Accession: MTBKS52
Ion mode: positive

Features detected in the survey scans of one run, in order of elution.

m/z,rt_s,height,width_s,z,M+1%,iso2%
625.767,264,6.4e1,4,-,-,-
633.107,264,1.4e1,2,-,-,-
1574.421,265,5.9e1,3,-,-,-
1465.315,265,3.4e1,3,1,85,-
801.195,265,5.8e1,4,1,54,-
647.164,265,5.4e1,3,-,-,-
785.191,265,5.0e1,6,-,-,-
1464.294,265,4.3e1,3,-,-,-
340.052,265,2.0e1,4,-,-,-
768.084,265,1.8e1,4,-,-,-
652.138,265,1.7e1,4,-,-,-
465.143,265,1.5e1,4,-,-,-
421.080,265,1.5e1,4,-,-,-
841.130,266,4.4e1,4,-,-,-
785.208,266,3.7e1,4,-,-,-
680.104,266,3.3e1,4,-,-,-
663.127,266,2.9e1,3,-,-,-
535.142,267,1.9e1,3,-,-,-
804.097,267,2.4e1,3,3,125,-
346.238,268,3.1e1,3,-,-,-
209.083,268,1.5e1,3,-,-,-
113.965,268,4.1e1,4,-,-,-
736.747,269,5.4e1,4,3,139,-
593.152,269,4.4e1,4,-,-,-
542.207,269,1.4e1,2,-,-,-
536.244,270,3.0e1,4,-,-,-
359.232,270,2.9e1,3,-,-,-
783.207,270,2.2e1,3,-,-,-
537.226,270,1.9e1,4,-,-,-
374.239,270,5.8e1,3,-,-,-
514.911,270,5.3e1,4,3,86,-
339.077,270,2.8e1,4,-,-,-
363.166,270,2.7e1,2,-,-,-
158.965,271,6.8e1,5,-,-,-
597.171,271,4.1e1,7,-,-,-
654.136,271,2.6e1,6,-,-,-
158.004,271,2.3e1,6,-,-,-
127.043,271,1.3e1,5,-,-,-
682.143,271,4.3e1,3,-,-,-
201.128,271,2.2e1,3,-,-,-
716.144,271,2.1e1,4,-,-,-
580.187,272,4.1e1,3,-,-,-
173.133,272,1.5e1,2,-,-,-
147.051,272,1.6e1,4,-,-,-
577.167,273,5.5e1,5,-,-,-
711.188,273,2.4e1,3,-,-,-
496.224,274,6.0e1,4,-,-,-
201.019,274,1.4e1,9,-,-,-
632.327,274,2.0e1,3,-,-,-
962.296,274,1.8e1,3,-,-,-
130.969,275,3.0e1,10,-,-,-
344.264,275,2.3e1,3,-,-,-
684.173,275,1.3e1,2,-,-,-
461.773,276,5.1e1,3,-,-,-
115.965,276,1.3e1,6,-,-,-
356.235,277,4.7e1,3,-,-,-
186.961,277,2.2e1,4,-,-,-
611.176,277,5.5e1,6,-,-,-
371.258,277,1.5e1,3,-,-,-
163.137,278,4.6e1,3,-,-,-
233.086,278,6.3e1,2,-,-,-
607.178,278,2.3e1,6,-,-,-
380.223,278,1.5e1,4,-,-,-
312.135,279,6.2e1,3,-,-,-
434.027,279,2.4e1,2,-,-,-
543.188,279,5.0e1,2,-,-,-
539.234,279,4.8e1,3,-,-,-
175.079,279,1.3e1,3,-,-,-
627.181,279,1.3e1,3,-,-,-
165.060,281,3.5e1,2,-,-,-
111.020,281,3.3e1,23,-,-,-
186.959,281,2.3e1,7,-,-,-
540.252,281,6.7e1,3,-,-,-
263.098,282,3.6e1,2,-,-,-
158.963,283,6.2e1,6,-,-,-
557.167,283,5.5e1,3,-,-,-
754.266,283,3.0e1,3,-,-,-
448.108,284,5.3e1,3,-,-,-
335.038,284,1.6e1,3,-,-,-
111.982,284,1.3e1,8,-,-,-
503.186,284,1.4e1,5,-,-,-
831.249,285,5.1e1,4,-,-,-
866.478,285,1.5e1,3,-,-,-
625.188,285,4.8e1,7,-,-,-
186.963,285,2.1e1,5,-,-,-
699.069,285,1.8e1,5,-,-,-
110.019,285,1.5e1,15,-,-,-
182.987,285,1.4e1,5,-,-,-
128.955,286,3.5e1,23,-,-,-
128.953,287,3.4e1,4,-,-,-
626.301,287,3.3e1,4,-,-,-
158.005,287,1.6e1,5,-,-,-
102.093,287,2.3e1,7,-,-,-
113.967,288,5.5e1,20,-,-,-
758.034,289,6.1e1,3,-,-,-
207.073,289,3.5e1,3,-,-,-
823.210,290,5.2e1,3,-,-,-
678.094,290,3.3e1,3,-,-,-
428.076,290,3.2e1,4,-,-,-
679.102,290,2.5e1,2,-,-,-
857.165,290,2.3e1,3,-,-,-
804.026,291,6.1e1,4,-,-,-
854.138,291,6.1e1,4,-,-,-
815.207,291,3.0e1,6,-,-,-
809.158,291,3.6e1,4,-,-,-
624.279,291,2.9e1,9,-,-,-
195.068,291,2.7e1,3,-,-,-
795.134,292,5.3e1,5,-,-,-
1565.369,292,4.3e1,3,-,-,-
1513.428,292,2.9e1,2,-,-,-
783.172,292,3.6e1,4,-,-,-
778.004,292,3.1e1,4,-,-,-
1594.361,293,5.1e1,4,1,134,79
413.072,293,4.8e1,5,2,43,-
414.077,293,2.1e1,5,-,-,-
914.136,293,1.9e1,2,-,-,-
793.202,293,5.6e1,4,-,-,-
797.678,293,4.6e1,4,-,-,-
469.051,294,1.4e1,4,-,-,-
225.080,296,3.8e1,4,-,-,-
175.152,296,3.2e1,3,-,-,-
790.183,296,1.8e1,4,-,-,-
578.165,297,4.5e1,4,-,-,-
607.171,297,2.6e1,4,-,-,-
787.198,297,1.6e1,5,-,-,-
186.963,298,2.1e1,3,-,-,-
495.148,298,5.2e1,4,-,-,-
355.123,299,6.7e1,6,-,-,-
597.173,299,1.3e1,4,-,-,-
672.203,300,6.1e1,6,-,-,-
700.194,300,5.8e1,4,-,-,-
158.002,300,1.4e1,7,-,-,-
112.016,300,1.5e1,11,-,-,-
158.966,301,6.8e1,11,-,-,-
189.099,301,4.4e1,3,-,-,-
565.165,301,3.3e1,3,-,-,-
546.128,301,2.4e1,3,-,-,-
831.255,301,1.9e1,3,-,-,-
566.161,301,1.4e1,5,-,-,-
209.159,302,5.1e1,2,-,-,-
596.179,302,3.2e1,5,-,-,-
738.111,302,3.1e1,2,-,-,-
130.969,302,3.2e1,11,-,-,-
638.198,302,2.8e1,3,-,-,-
782.095,302,1.2e1,3,-,-,-
331.087,303,3.8e1,3,-,-,-
540.241,303,3.0e1,2,-,-,-
589.198,303,4.6e1,3,-,-,-
425.203,306,4.7e1,3,-,-,-
127.044,306,3.8e1,4,-,-,-
463.165,306,4.8e1,2,-,-,-
838.755,306,3.9e1,5,-,-,-
318.031,306,3.5e1,5,-,-,-
839.077,306,2.9e1,3,-,-,-
289.098,306,2.8e1,5,-,-,-
145.050,306,2.8e1,3,-,-,-
456.250,306,2.6e1,2,-,-,-
177.054,306,2.4e1,4,-,-,-
351.077,307,3.6e1,4,-,-,-
155.006,307,2.4e1,5,-,-,-
358.280,307,4.1e1,5,-,-,-
570.199,307,2.5e1,2,-,-,-
787.211,308,6.8e1,3,-,-,-
128.955,308,3.9e1,19,-,-,-
102.094,308,2.1e1,4,-,-,-
804.225,309,2.0e1,4,-,-,-
1080.878,309,1.3e1,5,-,-,-
393.213,310,3.6e1,5,-,-,-
130.970,310,3.0e1,7,-,-,-
186.960,310,1.9e1,5,-,-,-
655.195,311,3.9e1,4,-,-,-
477.288,312,4.2e1,3,-,-,-
186.965,312,2.3e1,5,-,-,-
504.207,312,1.6e1,2,-,-,-
503.194,313,4.7e1,5,-,-,-
550.253,313,2.8e1,4,-,-,-
451.155,313,2.1e1,3,-,-,-
112.019,313,1.9e1,8,-,-,-
786.222,313,2.6e1,2,-,-,-
339.112,313,2.0e1,5,-,-,-
509.147,314,4.1e1,3,-,-,-
105.036,314,3.4e1,3,-,-,-
191.147,314,1.4e1,3,-,-,-
355.108,314,4.1e1,3,-,-,-
158.013,314,1.3e1,3,-,-,-
401.165,315,3.7e1,6,-,-,-
420.081,315,2.6e1,3,-,-,-
102.096,316,1.8e1,6,-,-,-
428.226,317,1.9e1,3,-,-,-
1477.367,317,3.7e1,3,-,-,-
522.251,318,5.9e1,3,-,-,-
757.209,318,5.8e1,3,1,48,-
1530.297,318,4.7e1,4,-,-,-
984.255,318,2.3e1,3,-,-,-
509.139,318,2.1e1,5,-,-,-
201.009,318,1.6e1,5,-,-,-
525.132,318,5.8e1,4,-,-,-
332.085,318,1.9e1,8,-,-,-
829.187,319,5.9e1,4,-,-,-
999.240,319,2.7e1,3,-,-,-
633.087,319,2.2e1,4,-,-,-
508.133,319,2.7e1,4,-,-,-
1008.205,319,2.4e1,3,-,-,-
110.020,320,1.4e1,16,-,-,-
845.211,320,4.8e1,2,-,-,-
301.081,320,1.8e1,6,-,-,-
993.286,321,3.1e1,4,-,-,-
741.204,321,1.7e1,3,-,-,-
195.142,322,5.0e1,4,-,-,-
115.966,322,1.4e1,12,-,-,-
667.177,324,1.4e1,6,-,-,-
110.021,325,1.4e1,10,-,-,-
155.003,325,2.5e1,6,-,-,-
775.216,326,3.9e1,4,-,-,-
684.190,326,2.6e1,3,-,-,-
186.958,326,2.2e1,7,-,-,-
130.970,326,3.8e1,23,-,-,-
158.007,326,1.9e1,6,-,-,-
102.093,327,1.8e1,9,-,-,-
159.973,327,1.3e1,5,-,-,-
491.132,328,3.9e1,4,-,-,-
437.159,328,2.3e1,4,-,-,-
112.021,328,1.6e1,5,-,-,-
128.953,329,3.7e1,9,-,-,-
441.216,329,4.0e1,3,-,-,-
155.009,330,2.7e1,8,-,-,-
479.138,330,2.1e1,5,-,-,-
115.970,330,1.4e1,10,-,-,-
815.251,330,1.3e1,4,-,-,-
963.306,331,3.6e1,4,-,-,-
773.251,331,3.0e1,4,-,-,-
829.187,331,1.6e1,6,-,-,-
714.215,331,6.5e1,4,-,-,-
514.150,331,4.9e1,5,-,-,-
491.122,331,4.7e1,8,-,-,-
736.230,331,4.3e1,4,-,-,-
177.056,331,2.9e1,4,-,-,-
1229.333,331,2.0e1,3,-,-,-
771.232,332,5.0e1,4,-,-,-
641.194,332,2.5e1,5,-,-,-
711.177,332,2.0e1,3,-,-,-
771.222,332,5.3e1,8,-,-,-
775.203,332,2.9e1,3,-,-,-
285.174,332,2.8e1,5,-,-,-
823.231,332,1.3e1,5,-,-,-
185.981,333,1.5e1,5,-,-,-
595.294,334,3.5e1,4,-,-,-
285.068,334,1.8e1,3,-,-,-
115.963,334,1.4e1,5,-,-,-
511.182,334,2.4e1,4,-,-,-
558.163,334,2.4e1,3,-,-,-
666.229,335,2.4e1,4,-,-,-
741.221,335,2.5e1,7,-,-,-
497.214,336,3.9e1,3,-,-,-
468.247,337,5.4e1,3,-,-,-
111.981,337,1.9e1,9,-,-,-
158.004,337,1.5e1,3,-,-,-
563.295,338,2.9e1,2,-,-,-
111.020,339,5.0e1,32,-,-,-
201.015,339,1.4e1,9,-,-,-
771.243,340,5.0e1,3,-,-,-
766.282,340,3.3e1,4,-,-,-
437.165,341,3.7e1,4,-,-,-
283.163,341,1.3e1,3,-,-,-
741.198,342,5.3e1,4,-,-,-
997.281,342,2.2e1,4,-,-,-
788.134,343,1.8e1,4,-,-,-
110.023,343,1.6e1,3,-,-,-
493.135,343,6.8e1,6,-,-,-
671.190,343,2.4e1,5,-,-,-
285.173,344,2.5e1,3,-,-,-
985.443,345,1.8e1,4,-,-,-
457.212,345,1.7e1,3,-,-,-
128.955,345,3.6e1,22,-,-,-
130.971,346,3.3e1,12,-,-,-
100.509,346,1.7e1,5,-,-,-
330.079,347,4.6e1,3,-,-,-
186.961,348,2.5e1,6,-,-,-
719.224,350,5.7e1,4,-,-,-
1210.929,350,1.3e1,6,-,-,-
158.962,350,6.4e1,3,-,-,-
115.969,350,1.9e1,11,-,-,-
113.965,351,6.0e1,6,-,-,-
754.250,351,3.7e1,5,-,-,-
493.134,351,1.5e1,4,-,-,-
269.078,352,2.6e1,2,-,-,-
112.017,352,2.3e1,23,-,-,-
233.988,353,3.4e1,3,-,-,-
775.210,353,6.5e1,5,-,-,-
102.092,353,2.1e1,22,-,-,-
139.041,354,5.9e1,4,-,-,-
1122.936,354,2.9e1,7,-,-,-
121.030,354,2.6e1,4,-,-,-
237.960,354,5.2e1,3,-,-,-
867.299,355,1.3e1,4,-,-,-
690.216,356,2.8e1,5,-,-,-
158.006,356,1.8e1,12,-,-,-
358.147,356,3.0e1,4,-,-,-
341.144,356,2.9e1,3,-,-,-
1139.398,357,2.1e1,4,-,-,-
687.203,358,5.1e1,3,-,-,-
1707.494,359,2.7e1,5,-,-,-
186.962,359,2.6e1,10,-,-,-
1572.146,359,2.0e1,4,-,-,-
185.985,360,1.3e1,3,-,-,-
113.967,361,6.6e1,62,-,-,-
422.233,361,3.0e1,3,-,-,-
631.171,362,6.7e1,4,1,38,-
719.219,362,1.4e1,3,-,-,-
599.143,362,2.4e1,4,-,-,-
1209.386,362,1.4e1,4,-,-,-
169.975,363,1.3e1,6,-,-,-
353.090,363,3.5e1,3,-,-,-
182.988,364,1.5e1,8,-,-,-
557.179,364,2.4e1,4,-,-,-
527.159,365,3.3e1,4,-,-,-
331.084,365,4.8e1,7,-,-,-
672.197,365,2.1e1,5,-,-,-
761.185,366,2.9e1,4,-,-,-
186.962,366,2.5e1,7,-,-,-
201.008,366,1.7e1,7,-,-,-
509.136,366,1.6e1,4,-,-,-
110.021,366,1.5e1,3,-,-,-
671.206,366,4.7e1,4,-,-,-
629.143,367,4.9e1,2,-,-,-
102.093,367,1.9e1,4,-,-,-
112.019,367,2.4e1,6,-,-,-
100.510,368,1.7e1,17,-,-,-
155.004,369,3.4e1,9,-,-,-
110.019,369,1.7e1,7,-,-,-
111.020,371,6.1e1,33,-,-,-
128.954,371,3.9e1,23,-,-,-
111.986,372,1.8e1,8,-,-,-
659.207,373,3.2e1,4,-,-,-
643.170,373,3.6e1,3,-,-,-
115.968,374,1.9e1,6,-,-,-
316.167,375,3.4e1,5,-,-,-
155.007,375,2.5e1,6,-,-,-
287.059,376,4.3e1,5,-,-,-
100.511,376,1.4e1,3,-,-,-
431.143,377,6.5e1,5,-,-,-
161.132,378,3.5e1,5,-,-,-
415.174,378,1.6e1,4,-,-,-
161.135,379,4.7e1,3,-,-,-
509.165,379,2.5e1,3,-,-,-
130.969,379,4.7e1,31,-,-,-
399.203,379,3.5e1,4,-,-,-
613.161,380,3.5e1,4,-,-,-
612.173,380,1.5e1,5,-,-,-
100.508,380,1.7e1,10,-,-,-
186.963,381,3.4e1,7,-,-,-
442.268,381,5.3e1,3,-,-,-
112.963,381,1.5e1,8,-,-,-
447.225,382,3.0e1,4,-,-,-
110.021,382,1.7e1,6,-,-,-
1463.955,382,1.5e1,4,-,-,-
1463.782,383,1.3e1,4,-,-,-
807.210,383,6.4e1,3,2,57,-
806.202,383,5.4e1,3,-,-,-
1579.445,383,5.3e1,4,1,82,-
832.158,383,5.0e1,6,-,-,-
177.059,383,4.5e1,5,-,-,-
743.213,383,3.7e1,4,-,-,-
879.180,383,2.6e1,4,1,69,-
547.293,384,6.8e1,4,-,-,-
817.197,384,3.7e1,5,-,-,-
1576.497,384,2.5e1,2,-,-,-
892.190,384,2.1e1,3,-,-,-
763.891,384,1.9e1,3,-,-,-
810.293,384,6.5e1,5,1,53,-
281.231,384,4.7e1,4,-,-,-
130.968,384,4.0e1,7,-,-,-
255.215,384,3.7e1,4,-,-,-
760.232,384,2.5e1,7,-,-,-
804.208,384,1.8e1,3,-,-,-
600.335,385,2.6e1,5,-,-,-
102.092,385,1.9e1,10,-,-,-
128.953,385,4.3e1,10,-,-,-
195.136,385,1.6e1,5,-,-,-
749.240,386,2.3e1,3,-,-,-
185.986,386,1.7e1,4,-,-,-
195.142,386,2.0e1,3,-,-,-
115.964,386,1.6e1,9,-,-,-
158.013,386,1.3e1,5,-,-,-
130.972,388,3.7e1,3,-,-,-
166.090,388,3.7e1,5,-,-,-
100.510,388,2.0e1,4,-,-,-
139.993,388,1.3e1,6,-,-,-
110.017,391,2.1e1,6,-,-,-
186.961,392,3.4e1,4,-,-,-
699.205,392,1.9e1,4,-,-,-
597.286,392,1.3e1,3,-,-,-
100.513,395,1.6e1,3,-,-,-
729.375,395,1.5e1,6,-,-,-
112.016,396,2.7e1,6,-,-,-
182.985,396,2.3e1,3,-,-,-
801.303,396,2.3e1,5,-,-,-
549.313,396,6.0e1,4,-,-,-
567.314,396,2.6e1,3,-,-,-
315.238,397,5.4e1,3,1,26,-
